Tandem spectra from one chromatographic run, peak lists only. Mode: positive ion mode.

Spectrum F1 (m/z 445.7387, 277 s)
strong (>30%): 398.3344 399.3376 445.7386
medium (5-30%): 250.1033 400.3453 443.2164
weak (<5%): 124.0415 130.0506 201.0539 285.1819

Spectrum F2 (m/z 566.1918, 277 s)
strong (>30%): 335.0854 367.1108 563.4008
medium (5-30%): 129.0995 145.0472 167.0664 191.1767 201.0491 207.1737 209.1883 213.0498 355.1094 562.3882 564.3988

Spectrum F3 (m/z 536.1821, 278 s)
strong (>30%): 137.0574 201.0509 305.0756 337.1010
medium (5-30%): 213.0511 277.0804 290.0532 306.0793 307.0884 309.1062 319.0890 322.0779 325.1007 338.1029

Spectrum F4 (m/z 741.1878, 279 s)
strong (>30%): 147.0416 287.0498 293.0970
medium (5-30%): 145.0461 148.0437 253.1904 288.0533 294.0997 577.3660
weak (<5%): 111.0428 213.0886 271.0545 271.2025 433.2488

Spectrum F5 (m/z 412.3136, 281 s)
strong (>30%): 410.2978 412.3131

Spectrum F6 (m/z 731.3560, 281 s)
strong (>30%): 145.0468 163.0562 207.1701 227.1965 325.1065
medium (5-30%): 85.0278 127.0365 182.0774 189.1607 191.1767 209.1858 225.1812 228.1997 388.2409

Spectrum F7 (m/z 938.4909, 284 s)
strong (>30%): 938.4906
medium (5-30%): 894.5021
weak (<5%): 129.0989 145.0458 163.0555 175.0871 203.0786 325.1041 398.3320 895.5079 896.5123 935.5352 936.4046 936.4862

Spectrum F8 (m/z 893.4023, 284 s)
strong (>30%): 145.0466 163.0567 227.1956 325.1063
medium (5-30%): 85.0277 97.0270 127.0368 182.0766 191.1751 209.1853 228.1976 289.0850 326.1095 390.2555

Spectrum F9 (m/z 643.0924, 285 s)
strong (>30%): 120.0785 129.1004 136.0726 193.0937 217.1293 218.1467 219.1474 245.1239 247.1402 344.1911 411.2430 491.2575
medium (5-30%): 86.0950 478.2961

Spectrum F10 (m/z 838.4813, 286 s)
strong (>30%): 838.4817
weak (<5%): 86.0962 116.0689 120.0767 129.0985 136.0723 145.0471 165.0898 169.1292 177.0515 313.0665 442.2698 835.2999 836.4619

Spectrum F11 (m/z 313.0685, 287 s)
strong (>30%): 137.0229 205.0643 223.0735 249.0544
medium (5-30%): 123.0423 138.0249 147.0430 177.0636 221.0585 224.0757 233.0584 239.0701 250.0586 251.0694

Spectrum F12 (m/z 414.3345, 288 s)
strong (>30%): 412.3539 414.3329
medium (5-30%): 137.0603
weak (<5%): 199.0597 394.3055 411.2996

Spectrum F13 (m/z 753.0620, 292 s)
strong (>30%): 120.0821 136.0749 145.0477 163.0578 166.0837 217.1342 227.2011 228.2040 245.1280 265.1520 271.0605 344.1956 744.3694 751.3932

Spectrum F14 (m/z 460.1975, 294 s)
strong (>30%): 264.1234
medium (5-30%): 137.0551 164.0710 165.0744 250.1054 265.1269 386.1605

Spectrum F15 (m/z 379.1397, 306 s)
strong (>30%): 121.0638 137.0596
medium (5-30%): 91.0553 103.0531 119.0486 122.0681 138.0658 139.0392 181.0490 199.0588 241.0692
weak (<5%): 105.0438 209.0279 225.0768

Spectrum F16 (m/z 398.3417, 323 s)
strong (>30%): 398.3415
medium (5-30%): 181.0834 396.3259
weak (<5%): 151.0746

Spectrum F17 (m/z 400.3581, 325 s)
strong (>30%): 398.3425 400.3582
weak (<5%): 151.0730 181.0880

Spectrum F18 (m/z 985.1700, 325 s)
strong (>30%): 116.0712 120.0801 177.1025 229.1545 237.1223
medium (5-30%): 86.0976 136.0741 147.1147 187.1451 205.0965 206.0967 288.1321 306.1459 451.1964

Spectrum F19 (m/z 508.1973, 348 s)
strong (>30%): 312.1222
medium (5-30%): 150.0609 164.0695 298.1056 313.1239 434.1600 435.1606
weak (<5%): 103.0530 107.0505 131.0478 149.0608

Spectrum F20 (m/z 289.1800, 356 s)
strong (>30%): 135.0448 138.0908
medium (5-30%): 117.0708 131.0482 135.0814 136.0472 153.1150 159.0809 163.0413
weak (<5%): 161.0594

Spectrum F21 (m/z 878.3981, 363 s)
strong (>30%): 308.1259
medium (5-30%): 309.1291 326.1362 456.6907
weak (<5%): 327.1396 457.1925 593.2623

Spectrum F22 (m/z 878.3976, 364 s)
strong (>30%): 308.1258
medium (5-30%): 309.1292 326.1361
weak (<5%): 327.1392 593.2620

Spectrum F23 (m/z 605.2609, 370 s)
strong (>30%): 308.1271 320.1268
medium (5-30%): 309.1310 321.1287
weak (<5%): 326.1367

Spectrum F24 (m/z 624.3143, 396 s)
strong (>30%): 227.0700 312.1590 622.0280
medium (5-30%): 112.0759 199.0748 228.0735 313.1636 540.0060
weak (<5%): 169.0650 197.0601 477.9896 558.0170

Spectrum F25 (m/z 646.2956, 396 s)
strong (>30%): 334.1413
medium (5-30%): 335.1449 337.1042
weak (<5%): 336.1498 352.1503

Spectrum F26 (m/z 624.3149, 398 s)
strong (>30%): 227.0700 312.1594 622.0278
medium (5-30%): 112.0758 169.0651 199.0754 228.0730 313.1629 540.0059
weak (<5%): 164.1069 197.0598 477.9878

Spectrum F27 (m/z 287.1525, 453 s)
strong (>30%): 180.0811 201.0536
medium (5-30%): 115.0550 135.0429 143.0525 171.0415 173.0595 181.0847 195.0944 202.0576

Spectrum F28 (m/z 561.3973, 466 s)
strong (>30%): 561.3972
medium (5-30%): 177.0554

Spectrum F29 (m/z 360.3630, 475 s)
strong (>30%): 119.0854 240.2697
medium (5-30%): 117.0702 120.0896 360.3632

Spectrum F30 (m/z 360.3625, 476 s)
strong (>30%): 119.0864
medium (5-30%): 117.0706 120.0885 240.2681 360.3617
weak (<5%): 91.0565 241.2709

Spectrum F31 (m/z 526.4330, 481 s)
strong (>30%): 89.0595 133.0863 177.1116 327.1987
medium (5-30%): 509.4113

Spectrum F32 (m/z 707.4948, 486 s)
strong (>30%): 707.4908
weak (<5%): 133.0846 291.2355

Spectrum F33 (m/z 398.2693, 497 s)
strong (>30%): 135.0430
medium (5-30%): 131.0509 136.0490 161.0611 175.0695 283.1629 396.2566 398.2705
weak (<5%): 123.0449

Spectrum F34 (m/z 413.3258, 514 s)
strong (>30%): 413.3241
medium (5-30%): 135.0441
weak (<5%): 131.0471 136.0460

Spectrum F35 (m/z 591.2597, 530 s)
strong (>30%): 591.2614
medium (5-30%): 531.2416 532.2458 533.2564
weak (<5%): 459.2162 460.2304 461.2279 473.2325 474.2402 485.2357 487.2520 488.2450 534.2552 589.2387

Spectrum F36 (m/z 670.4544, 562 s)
strong (>30%): 670.4567
medium (5-30%): 575.5033 622.0302 667.4084
weak (<5%): 667.3665

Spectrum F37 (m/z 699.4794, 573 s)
strong (>30%): 699.4754
medium (5-30%): 577.5113 599.4958 600.5032 601.5245 602.5210 603.5314 605.5454 697.4688
weak (<5%): 186.1257

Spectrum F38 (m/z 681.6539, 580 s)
strong (>30%): 381.3817 382.3883 645.6293 646.6298
medium (5-30%): 100.1121 117.1370 364.3562 365.1374 365.3626 383.3902 647.6324 663.6411 664.6291
weak (<5%): 337.1092

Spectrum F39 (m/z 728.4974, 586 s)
strong (>30%): 728.4968
medium (5-30%): 337.1055 603.5394 605.5497
weak (<5%): 95.0840 575.5011 601.5195 604.5391

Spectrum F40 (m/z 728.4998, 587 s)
strong (>30%): 728.4963
medium (5-30%): 337.1038 338.1086 603.5364 605.5490

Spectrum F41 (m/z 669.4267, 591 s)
strong (>30%): 669.4288
medium (5-30%): 575.4995 622.0375 646.4210 646.9211 667.4075

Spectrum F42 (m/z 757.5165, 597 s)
strong (>30%): 757.5162
medium (5-30%): 184.0744 631.5612 755.4563
weak (<5%): 621.4064 632.5696

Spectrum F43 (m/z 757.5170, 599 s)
strong (>30%): 184.0714 757.5162
medium (5-30%): 631.5604 632.5710 755.4547
weak (<5%): 148.9983 185.0780 505.3398 679.4507 755.5358

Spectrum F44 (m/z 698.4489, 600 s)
strong (>30%): 262.2517 698.4482
medium (5-30%): 263.2523 313.2709 365.1054 575.5106 576.5131 597.4869 599.5062 600.5064 601.5231 602.5212 603.5333 675.4491

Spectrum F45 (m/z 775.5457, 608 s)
strong (>30%): 184.0729
medium (5-30%): 117.0918 175.1324 389.2498 447.2899 505.3346 563.3721 621.4123 631.5698 679.4669 737.5016 772.5236 773.0271 773.5111

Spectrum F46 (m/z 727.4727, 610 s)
strong (>30%): 727.4702
medium (5-30%): 603.5363 605.5516
weak (<5%): 148.9950 599.4996 601.5310 604.5378 626.5138 627.4706 704.4573 705.4756 725.3788 725.4274 725.5108

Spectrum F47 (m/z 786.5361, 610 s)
strong (>30%): 184.0728 786.5383
medium (5-30%): 185.0783
weak (<5%): 186.1238 664.6182 783.4806

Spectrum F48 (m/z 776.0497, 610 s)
strong (>30%): 184.0739
medium (5-30%): 117.0904 157.1046 335.2600 389.2520 447.2888 505.3353 561.3554 563.3809 619.3996 621.4064 679.4611 737.5005 773.5187

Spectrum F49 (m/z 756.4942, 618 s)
strong (>30%): 756.4898
medium (5-30%): 148.9967 184.0740 627.5453 631.5632 733.9901 753.5427
weak (<5%): 97.1055 133.0892 533.3309 591.3746 605.5519 632.5625 733.4975

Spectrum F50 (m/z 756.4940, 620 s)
strong (>30%): 756.4905
medium (5-30%): 87.0430 184.0723 631.5659 733.4822 733.9942
weak (<5%): 148.9962 475.2760 632.5710 650.4123 753.5387

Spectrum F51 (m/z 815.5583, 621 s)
strong (>30%): 184.0730 815.5592
weak (<5%): 185.0726 337.1020 447.2892

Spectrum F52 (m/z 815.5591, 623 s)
strong (>30%): 184.0739 815.5605
medium (5-30%): 185.0776
weak (<5%): 687.6243

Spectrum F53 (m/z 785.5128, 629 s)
strong (>30%): 184.0732 785.5148
weak (<5%): 87.0470 133.0878 200.1221 475.2954 533.3314 591.3688 603.5298 649.4233 657.5856 762.5166 763.0052 763.5143

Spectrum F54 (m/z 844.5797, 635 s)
strong (>30%): 184.0732 844.5807
medium (5-30%): 185.0769 842.6626

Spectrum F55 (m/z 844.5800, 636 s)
strong (>30%): 184.0732 844.5786
medium (5-30%): 842.6595
weak (<5%): 185.0752

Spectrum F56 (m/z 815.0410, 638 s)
strong (>30%): 184.0732 815.0375
weak (<5%): 185.0794 359.2037 475.2864 533.3312 591.3804 631.5621 649.4163 650.4134 687.6263 765.5021 791.5270 812.6091

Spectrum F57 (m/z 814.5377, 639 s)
strong (>30%): 184.0736 814.5325
weak (<5%): 87.0465 157.1260 185.0760 417.2536 534.3296 591.3699 687.6229 688.6339 707.4526 791.5349 792.0406 812.0573

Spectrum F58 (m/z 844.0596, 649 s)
strong (>30%): 184.0727 844.0569
weak (<5%): 157.1255 185.0793 475.2843 533.3346 591.3810 649.4219 659.6002 821.0575

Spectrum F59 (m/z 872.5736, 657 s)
strong (>30%): 872.5775
weak (<5%): 157.1201 200.1229 203.1273 359.2014 417.2456 475.2896 533.3251 591.3592 649.4176 707.4484 708.4444 765.4987 870.0788

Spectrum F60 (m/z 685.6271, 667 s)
strong (>30%): 384.3283 386.3413
medium (5-30%): 385.3302 387.3440 401.3524 403.3683 513.2584 569.3240 667.6138 668.6121 682.7871 683.1247 683.4795 683.9791

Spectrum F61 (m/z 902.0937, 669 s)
strong (>30%): 902.0988
weak (<5%): 87.0460 200.1207 203.1290 417.2469 475.2871 533.3207 591.3687 649.4104 707.4600 708.4551 765.4966 823.5338 900.1279

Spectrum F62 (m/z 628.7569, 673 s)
strong (>30%): 628.7564
medium (5-30%): 409.2637 621.4103

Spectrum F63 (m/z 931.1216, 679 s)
strong (>30%): 931.1199
weak (<5%): 157.1207 417.2510 475.2876 533.3294 591.3716 649.4138 707.4460 765.4940 823.5359 881.5787 882.5840 928.1360 928.6403

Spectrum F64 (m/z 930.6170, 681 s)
strong (>30%): 930.6170
weak (<5%): 87.0445 99.0814 157.1205 417.2488 591.3747 592.3779 649.4077 707.4619 765.4938 823.5311 881.5834 928.1314 928.6327

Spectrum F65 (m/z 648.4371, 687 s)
strong (>30%): 648.4406
medium (5-30%): 337.1014 467.3042
weak (<5%): 351.2248 505.3402

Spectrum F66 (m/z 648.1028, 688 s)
strong (>30%): 648.1048
medium (5-30%): 337.1017
weak (<5%): 380.2446 438.8105 447.2964 505.3398 632.4263

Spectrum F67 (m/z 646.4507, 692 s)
strong (>30%): 643.4349 643.7699 644.0999
medium (5-30%): 337.1083 389.2506 409.2651 563.3779 632.4192

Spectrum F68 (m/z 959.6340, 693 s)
strong (>30%): 959.6371
weak (<5%): 87.0444 157.1216 417.2483 533.3276 591.3651 649.4222 708.4570 765.4999 823.5502 881.5765 939.6144 957.1473 957.6548

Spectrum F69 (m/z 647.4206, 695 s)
strong (>30%): 647.4243
medium (5-30%): 337.0974 632.4233 643.7676 644.0972

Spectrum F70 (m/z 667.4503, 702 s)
strong (>30%): 667.4455
weak (<5%): 87.0441 282.3175 651.4430 651.7693

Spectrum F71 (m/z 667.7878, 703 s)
strong (>30%): 667.7841
medium (5-30%): 510.3269 651.4354 651.7620 652.1053
weak (<5%): 87.0457 175.1368 496.3288 652.4578 665.5336

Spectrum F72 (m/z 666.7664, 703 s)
strong (>30%): 666.7730
medium (5-30%): 423.2598 651.7617 663.1165 663.4512
weak (<5%): 417.2459 475.2835 591.3729 621.4092 652.1099

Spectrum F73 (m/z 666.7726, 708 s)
strong (>30%): 666.7663
medium (5-30%): 447.2875 467.3021 495.2616 510.3195 651.4451 663.1226 663.4474 663.7672 664.1167

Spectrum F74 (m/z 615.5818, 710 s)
strong (>30%): 615.5821
weak (<5%): 614.0820

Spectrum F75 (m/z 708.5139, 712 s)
strong (>30%): 495.2651 551.3296 552.3322 607.3914 608.3920 663.4520 664.4556
medium (5-30%): 439.2057 496.2704 553.3400 609.3979 665.4523 705.8015 706.1404

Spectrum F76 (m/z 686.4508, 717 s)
strong (>30%): 686.4470
medium (5-30%): 671.1125
weak (<5%): 443.2773 683.3730

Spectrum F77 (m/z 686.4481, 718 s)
strong (>30%): 686.4503
medium (5-30%): 452.2845 559.5129 671.1117 671.4496
weak (<5%): 365.2223 417.2521 423.2703 533.3304 683.3676 683.4328

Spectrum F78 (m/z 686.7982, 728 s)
strong (>30%): 686.7982
weak (<5%): 467.8053 616.4923 683.4547

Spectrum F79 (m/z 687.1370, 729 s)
strong (>30%): 685.4344 687.1340

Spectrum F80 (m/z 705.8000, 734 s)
strong (>30%): 705.7970
medium (5-30%): 417.2487 690.1285 690.4539 690.7966

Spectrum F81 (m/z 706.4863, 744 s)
strong (>30%): 706.4828
medium (5-30%): 704.5045

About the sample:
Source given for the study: food metagenome
Mass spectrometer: maXis
Preparation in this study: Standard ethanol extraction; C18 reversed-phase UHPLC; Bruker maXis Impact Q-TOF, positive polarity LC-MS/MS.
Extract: ethanol
Method: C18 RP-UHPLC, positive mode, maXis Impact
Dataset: GFOP - Food - Plate12 fruit vegetable
Keywords: Global FoodOmics, food, fruit, vegetable, GFOP, metabolome
